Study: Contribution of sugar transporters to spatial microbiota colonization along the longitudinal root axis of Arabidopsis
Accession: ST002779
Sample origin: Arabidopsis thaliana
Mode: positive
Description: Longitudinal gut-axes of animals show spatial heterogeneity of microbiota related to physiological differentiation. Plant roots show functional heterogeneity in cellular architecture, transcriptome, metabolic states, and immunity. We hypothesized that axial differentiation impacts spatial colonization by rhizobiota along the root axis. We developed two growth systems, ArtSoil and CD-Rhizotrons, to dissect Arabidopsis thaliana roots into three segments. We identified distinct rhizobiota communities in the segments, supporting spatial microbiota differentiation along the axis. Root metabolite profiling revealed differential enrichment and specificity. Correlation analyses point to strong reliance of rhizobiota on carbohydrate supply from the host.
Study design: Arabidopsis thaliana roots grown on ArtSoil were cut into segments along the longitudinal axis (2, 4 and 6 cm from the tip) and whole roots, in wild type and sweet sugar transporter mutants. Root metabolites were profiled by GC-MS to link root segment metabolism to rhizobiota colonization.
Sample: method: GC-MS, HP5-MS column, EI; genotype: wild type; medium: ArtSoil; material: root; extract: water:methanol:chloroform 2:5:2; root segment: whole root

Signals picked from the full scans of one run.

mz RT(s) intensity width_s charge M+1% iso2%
189.079 887 8.3e3 2 - - -
133.052 887 7.0e3 2 - - -
305.143 887 4.7e3 3 - - -
161.083 887 4.2e3 2 - - -
201.105 887 4.2e3 2 - - -
191.092 887 4.1e3 2 - - -
233.124 887 4.0e3 2 - - -
277.150 887 3.5e3 2 - - -
89.042 887 9.0e3 2 1 13 -
291.128 887 3.6e3 2 - - -
100.056 887 3.6e3 2 - - -
202.106 888 3.9e3 2 - - -
268.174 888 3.5e3 1 1 21 -
218.104 889 2.7e4 2 1 23 10
100.056 889 3.7e3 2 - - -
179.089 890 4.2e3 2 - - -
333.141 890 3.8e3 2 - - -
217.089 890 4.5e3 1 - - -
244.089 893 9.1e3 2 - - -
204.101 893 3.3e4 2 - - -
83.051 893 4.3e3 2 - - -
129.072 893 2.9e4 2 1 15 -
117.037 893 2.8e4 2 1 10 7
307.158 893 2.6e4 2 1 29 14
189.078 893 2.1e4 2 1 21 -
103.057 893 2.0e4 2 1 11 -
191.092 893 1.8e4 2 1 16 9
206.108 893 1.7e4 2 - - -
331.159 893 1.4e4 2 1 33 19
305.144 893 1.2e4 2 - - -
345.175 893 1.0e4 2 1 34 21
89.042 893 9.7e3 2 1 13 -
421.208 893 8.8e3 2 1 36 20
133.014 893 8.7e3 2 - - -
277.148 893 8.4e3 2 - - -
231.120 893 7.5e3 2 - - -
207.105 893 7.2e3 2 - - -
255.124 893 6.2e3 2 1 27 -
221.087 893 6.1e3 2 - - -
291.128 893 6.0e3 2 - - -
306.148 893 5.5e3 2 - - -
419.194 893 5.0e3 2 1 41 -
259.118 893 4.7e3 2 1 29 20
143.055 893 3.7e3 2 - - -
229.109 894 1.6e4 2 - - -
133.048 894 1.0e4 2 - - -
230.112 894 4.7e3 2 - - -
183.085 894 4.2e3 2 - - -
374.132 897 2.2e4 1 1 36 15
160.079 897 5.3e3 2 1 18 10
359.119 898 1.1e4 2 - - -
304.134 898 9.0e3 2 - - -
449.170 898 6.3e3 2 - - -
303.128 898 5.6e3 2 - - -
258.109 898 5.2e3 2 - - -
117.037 899 3.0e4 2 1 10 -
215.092 899 1.1e4 2 - - -
89.041 899 9.0e3 3 1 10 -
319.155 899 3.3e4 1 1 29 14
129.036 899 2.9e4 1 - - -
205.105 899 2.8e4 2 - - -
189.079 899 2.5e4 1 - - -
133.047 899 2.4e4 2 - - -
219.110 899 2.4e4 1 - - -
131.037 899 2.1e4 2 1 18 -
345.138 899 2.0e4 2 1 32 21
133.013 899 1.9e4 2 - - -
169.068 899 1.9e4 1 - - -
361.167 899 1.8e4 1 1 36 -
203.092 899 1.8e4 1 - - -
92.992 899 1.8e4 1 - - -
305.141 899 1.7e4 2 - - -
69.033 899 1.6e4 1 - - -
143.054 899 1.4e4 2 1 15 -
257.102 899 1.4e4 2 - - -
271.119 899 1.4e4 1 1 24 18
157.068 899 1.3e4 1 1 14 49
381.116 899 1.1e4 1 1 31 49
306.147 899 1.1e4 1 - - -
163.063 899 9.5e3 1 - - -
206.101 899 9.4e3 1 - - -
317.143 899 9.1e3 1 - - -
167.013 899 8.8e3 1 - - -
130.070 899 8.7e3 1 - - -
229.108 899 8.0e3 1 - - -
81.034 899 7.9e3 1 - - -
113.042 899 7.5e3 2 - - -
242.115 899 6.8e3 1 - - -
190.082 899 6.7e3 2 - - -
150.048 899 6.6e3 1 - - -
307.141 899 6.6e3 1 - - -
220.111 899 6.6e3 1 - - -
245.109 899 6.2e3 2 - - -
135.006 899 6.1e3 1 - - -
233.103 899 6.0e3 1 1 27 -
471.164 899 5.7e3 1 1 35 52
450.207 899 5.5e3 2 - - -
231.103 899 5.5e3 2 - - -
183.049 899 5.3e3 2 - - -
225.054 899 4.9e3 2 - - -
151.037 899 4.7e3 1 - - -
177.072 899 4.7e3 1 - - -
61.012 899 4.2e3 2 - - -
109.029 899 4.1e3 1 - - -
230.112 899 4.0e3 2 - - -
72.039 899 3.8e3 2 - - -
171.078 899 3.8e3 1 - - -
175.059 899 3.5e3 1 - - -
94.989 899 7.1e3 2 - - -
318.146 899 4.4e3 2 - - -
486.190 899 4.1e3 1 1 36 64
379.162 899 3.5e3 2 1 38 -
111.029 899 3.4e3 2 - - -
400.991 900 9.5e3 1 1 34 26
295.103 900 8.1e3 1 1 28 20
532.993 900 5.0e3 2 - - -
205.053 900 3.6e3 1 - - -
415.039 900 3.0e4 2 1 45 30
207.034 900 2.5e4 2 1 22 15
460.956 900 1.7e4 2 1 39 33
326.971 900 1.4e4 2 1 26 21
267.003 900 1.1e4 1 - - -
324.989 900 8.9e3 2 1 34 -
475.005 900 8.6e3 2 1 46 37
399.008 900 7.4e3 2 1 40 -
458.975 900 6.3e3 2 1 42 -
265.025 900 6.2e3 1 1 25 -
284.051 900 4.9e3 2 - - -
401.989 900 3.4e3 2 - - -
117.039 903 6.6e3 3 - - -
217.104 903 1.2e4 2 1 26 13
129.070 903 3.9e3 4 - - -
131.073 904 6.4e3 2 - - -
116.053 904 5.4e3 2 - - -
129.038 904 5.2e3 3 - - -
226.127 904 4.0e3 2 - - -
316.178 904 3.4e3 1 - - -
331.158 907 5.9e3 4 - - -
227.101 909 6.4e3 2 1 22 -
205.108 909 7.1e3 2 - - -
246.111 910 4.2e3 2 - - -
207.035 910 3.5e3 7 1 22 -
221.086 910 4.8e3 6 - - -
292.136 911 7.4e3 2 1 31 -
333.141 911 6.9e3 3 1 32 20
319.158 911 5.6e3 3 - - -
78.025 911 5.5e3 18 - - -
169.069 913 4.0e3 2 - - -
143.054 913 3.9e3 3 - - -
361.169 913 3.7e3 2 - - -
243.120 913 3.5e3 1 - - -
189.077 913 2.0e4 2 - - -
74.047 913 1.1e4 2 - - -
129.072 913 9.3e3 2 - - -
117.038 913 7.7e3 3 - - -
133.048 913 6.6e3 3 - - -
305.143 913 6.5e3 3 - - -
133.015 913 6.5e3 3 - - -
129.038 913 5.8e3 2 - - -
435.190 913 5.4e3 2 1 44 24
190.080 913 4.9e3 1 - - -
203.092 913 4.7e3 2 - - -
231.093 913 3.8e3 2 - - -
201.084 916 5.4e3 2 1 14 -
292.135 916 3.4e3 2 - - -
291.133 916 9.1e3 2 - - -
157.103 916 4.5e3 2 1 19 -
117.072 916 5.4e3 2 - - -
217.103 918 1.0e4 6 - - -
293.195 919 3.0e4 2 1 24 9
237.132 919 5.5e3 2 1 21 -
333.189 919 3.6e3 2 - - -
84.057 919 5.8e3 2 - - -
95.085 919 4.5e3 2 - - -
96.091 919 3.4e3 2 - - -
117.037 920 3.1e4 2 1 12 5
129.038 920 1.7e4 2 - - -
311.242 920 1.0e4 2 1 26 10
67.054 920 5.2e3 2 - - -
96.057 920 5.0e3 2 - - -
145.069 920 3.6e3 2 - - -
185.100 920 3.6e3 2 - - -
81.070 920 5.4e3 2 - - -
98.073 920 3.5e3 2 - - -
447.153 921 8.1e3 2 1 35 26
174.113 923 7.6e3 2 1 21 9
145.032 923 3.6e3 1 - - -
204.100 924 2.3e4 3 - - -
161.100 924 4.3e3 2 - - -
117.069 924 5.6e3 2 - - -
286.257 925 3.6e3 2 - - -
245.103 925 5.1e3 2 1 25 -
523.224 925 3.6e3 2 1 42 37
379.162 925 3.6e3 2 1 29 24
189.077 926 2.5e4 2 1 21 -
433.174 926 2.2e4 2 1 40 -
157.068 926 2.2e4 2 1 15 7
149.055 926 2.1e4 3 - - -
129.072 926 2.0e4 2 - - -
359.153 926 2.0e4 2 1 33 -
